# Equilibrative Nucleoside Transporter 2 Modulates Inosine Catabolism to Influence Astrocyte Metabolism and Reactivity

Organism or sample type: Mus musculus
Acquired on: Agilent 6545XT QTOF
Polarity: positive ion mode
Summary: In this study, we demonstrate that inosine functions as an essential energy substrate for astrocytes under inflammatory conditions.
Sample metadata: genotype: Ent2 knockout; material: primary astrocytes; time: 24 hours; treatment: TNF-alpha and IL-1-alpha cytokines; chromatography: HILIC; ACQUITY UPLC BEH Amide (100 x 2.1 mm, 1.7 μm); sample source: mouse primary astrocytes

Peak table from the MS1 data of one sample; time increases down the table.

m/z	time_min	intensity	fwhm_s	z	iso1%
876.106	3.06	9.0e2	3	-	-
1148.114	3.06	4.0e2	2	-	-
1018.145	3.06	3.6e2	2	-	-
585.550	3.06	3.6e2	2	-	-
96.995	3.06	3.4e2	3	-	-
399.028	3.06	2.7e2	4	-	-
539.019	3.07	6.2e2	6	-	-
283.175	3.07	3.3e2	4	-	-
271.158	3.08	1.2e3	11	-	-
413.998	3.08	1.0e3	9	-	-
288.983	3.08	9.2e2	12	-	-
131.117	3.09	1.2e3	5	-	-
186.087	3.09	1.1e3	7	-	-
435.982	3.09	4.2e2	2	-	-
168.043	3.09	3.7e2	2	-	-
59.060	3.10	1.4e3	12	-	-
112.076	3.10	1.2e3	5	-	-
120.102	3.10	1.1e3	10	-	-
316.981	3.10	5.6e2	2	-	-
183.059	3.10	3.1e2	8	-	-
123.055	3.11	1.3e3	5	-	-
186.160	3.11	9.7e2	6	-	-
129.102	3.11	4.7e2	21	-	-
332.956	3.11	3.9e2	2	-	-
122.097	3.11	2.7e2	5	-	-
198.196	3.12	1.4e3	23	-	-
185.959	3.12	1.0e3	4	-	-
304.169	3.12	5.5e2	5	-	-
125.025	3.12	5.2e2	11	-	-
245.971	3.12	4.1e2	4	-	-
328.223	3.12	3.0e2	6	-	-
229.994	3.12	2.7e2	2	-	-
248.149	3.13	1.3e3	8	-	-
158.996	3.13	7.4e2	11	-	-
84.996	3.13	5.7e2	11	-	-
78.034	3.13	4.1e2	5	-	-
75.092	3.13	8.3e2	13	-	-
100.075	3.13	5.9e2	11	-	-
202.180	3.13	5.7e2	21	-	-
93.057	3.13	5.6e2	8	-	-
134.118	3.13	5.6e2	8	-	-
102.968	3.13	3.4e2	3	-	-
110.096	3.14	1.3e3	14	-	-
101.008	3.14	1.1e3	11	-	-
164.127	3.14	5.7e2	8	-	-
102.091	3.14	5.6e2	12	-	-
79.042	3.14	3.7e2	3	-	-
90.091	3.15	1.1e3	6	-	-
143.018	3.15	8.2e2	12	-	-
97.065	3.15	8.0e2	12	-	-
261.174	3.15	7.9e2	13	-	-
198.087	3.15	5.4e2	4	-	-
202.101	3.15	5.3e2	4	-	-
83.998	3.16	5.2e2	11	-	-
142.035	3.16	4.7e2	11	-	-
148.097	3.16	4.4e2	9	-	-
109.064	3.16	3.1e2	4	-	-
330.232	3.16	3.0e2	6	-	-
156.077	3.16	3.0e2	4	-	-
110.071	3.17	9.5e2	11	-	-
167.107	3.17	5.5e2	11	-	-
217.118	3.17	4.3e2	3	-	-
153.091	3.17	4.2e2	8	-	-
152.070	3.17	3.5e2	7	-	-
103.955	3.18	1.0e3	12	-	-
204.128	3.18	8.2e2	3	-	-
157.169	3.18	5.8e2	12	-	-
81.070	3.18	5.6e2	11	-	-
140.002	3.18	4.4e2	11	-	-
109.076	3.18	9.3e2	9	-	-
189.086	3.18	4.6e2	5	-	-
183.102	3.18	2.9e2	7	-	-
123.116	3.18	2.8e2	4	-	-
247.003	3.18	2.5e2	6	-	-
113.115	3.19	1.1e3	14	-	-
96.080	3.19	7.4e2	13	-	-
147.077	3.19	7.0e2	7	-	-
129.066	3.19	5.9e2	2	-	-
229.154	3.19	5.6e2	14	-	-
223.976	3.19	5.2e2	11	-	-
101.070	3.19	4.9e2	5	-	-
105.954	3.19	4.9e2	11	-	-
214.118	3.19	3.2e2	5	-	-
90.935	3.19	2.6e2	9	-	-
113.071	3.20	1.5e3	6	-	-
149.024	3.20	5.5e2	10	-	-
99.971	3.20	3.2e2	6	-	-
160.040	3.20	3.1e2	3	-	-
83.060	3.21	1.3e3	15	-	-
335.105	3.21	1.2e3	4	-	-
82.065	3.21	1.0e3	13	-	-
103.086	3.21	7.1e2	10	-	-
99.044	3.21	5.4e2	12	-	-
121.102	3.21	4.7e2	11	-	-
126.103	3.21	4.5e2	6	-	-
153.138	3.21	4.4e2	20	-	-
127.075	3.21	3.2e2	10	-	-
125.107	3.22	1.4e3	15	-	-
83.911	3.22	1.2e3	23	-	-
204.132	3.22	5.9e2	4	-	-
101.060	3.22	5.2e2	10	-	-
139.050	3.22	4.3e2	11	-	-
399.346	3.22	3.7e2	7	-	-
194.117	3.23	1.1e3	13	-	-
123.081	3.23	9.7e2	11	-	-
187.108	3.23	9.6e2	4	-	-
201.101	3.23	3.9e2	8	-	-
136.062	3.23	3.5e2	10	-	-
180.979	3.23	3.1e2	8	-	-
156.149	3.23	2.8e2	9	-	-
122.081	3.23	8.7e2	11	-	-
143.154	3.23	6.1e2	14	-	-
77.038	3.23	4.7e2	11	-	-
125.071	3.23	4.6e2	20	-	-
91.054	3.23	4.4e2	9	-	-
99.975	3.23	3.1e2	3	-	-
128.126	3.24	6.4e2	21	-	-
114.066	3.24	6.0e2	11	-	-
95.086	3.24	5.9e2	11	-	-
262.981	3.24	5.0e2	9	-	-
93.070	3.24	4.8e2	20	-	-
112.075	3.24	4.1e2	3	-	-
484.159	3.24	3.9e2	2	-	-
127.050	3.25	1.0e3	4	-	-
100.039	3.25	9.4e2	6	-	-
222.112	3.25	7.1e2	13	-	-
320.164	3.25	4.2e2	4	-	-
109.101	3.25	3.4e2	8	-	-
99.081	3.26	1.2e3	12	-	-
268.090	3.26	1.1e3	4	-	-
199.196	3.26	3.0e2	3	-	-
245.160	3.26	2.8e2	2	-	-
236.148	3.27	8.0e2	6	-	-
229.082	3.27	6.9e2	3	-	-
99.099	3.27	6.7e2	14	-	-
169.096	3.27	6.3e2	4	-	-
55.054	3.27	5.8e2	11	-	-
128.070	3.27	4.7e2	7	-	-
186.087	3.27	3.0e2	2	-	-
130.159	3.28	5.9e2	21	-	-
200.139	3.28	4.7e2	2	-	-
284.064	3.28	1.3e3	2	-	-
95.060	3.28	6.9e2	5	-	-
172.181	3.28	6.9e2	22	-	-
162.899	3.28	4.4e2	2	-	-
298.812	3.29	8.1e2	2	-	-
316.784	3.30	1.2e3	2	-	-
213.207	3.30	3.7e2	13	-	-
510.740	3.32	1.4e3	2	-	-
191.982	3.32	1.0e3	2	-	-
414.761	3.32	8.1e2	2	-	-
428.794	3.33	1.3e3	2	-	-
610.713	3.33	8.4e2	2	-	-
180.872	3.33	8.1e2	4	-	-
316.919	3.33	7.5e2	4	-	-
528.769	3.33	7.1e2	2	-	-
430.792	3.33	5.6e2	2	-	-
332.816	3.33	5.2e2	2	-	-
706.692	3.33	1.2e3	2	1	46
904.640	3.33	1.2e3	2	1	37
624.747	3.33	1.1e3	2	-	-
586.810	3.33	7.4e2	4	-	-
292.881	3.33	7.0e2	5	-	-
722.724	3.33	6.5e2	2	-	-
756.679	3.33	6.2e2	2	-	-
488.834	3.33	5.7e2	7	-	-
626.744	3.33	4.8e2	3	-	-
512.872	3.33	3.8e2	2	-	-
194.905	3.33	2.9e2	2	-	-
472.803	3.34	1.3e3	5	-	-
804.669	3.34	1.2e3	3	1	50
584.812	3.34	1.2e3	4	-	-
1100.595	3.34	1.0e3	3	1	39
768.728	3.34	9.6e2	5	-	-
902.645	3.34	8.6e2	3	1	62
670.753	3.34	7.6e2	5	-	-
1002.618	3.34	7.5e2	2	-	-
785.700	3.34	7.0e2	3	1	61
883.677	3.34	5.5e2	3	1	89
784.702	3.34	5.3e2	2	-	-
736.711	3.34	5.1e2	3	1	69
572.777	3.34	5.0e2	4	-	-
1000.622	3.34	5.0e2	4	1	79
833.691	3.34	3.6e2	2	-	-
1062.657	3.35	7.2e2	8	-	-
1098.598	3.35	6.6e2	4	1	70
932.666	3.35	6.3e2	4	1	72
834.688	3.35	5.5e2	3	1	75
388.860	3.35	4.4e2	4	-	-
962.186	3.35	3.9e2	4	-	-
1198.572	3.35	3.9e2	2	-	-
931.668	3.35	3.8e2	3	-	-
1030.640	3.35	3.2e2	3	1	90
813.721	3.35	2.6e2	2	-	-
964.681	3.36	1.1e3	6	-	-
335.894	3.36	1.0e3	23	-	-
866.706	3.36	7.3e2	5	-	-
912.698	3.36	6.7e2	5	1	62
981.653	3.36	4.7e2	3	1	86
1258.610	3.36	3.4e2	5	-	-
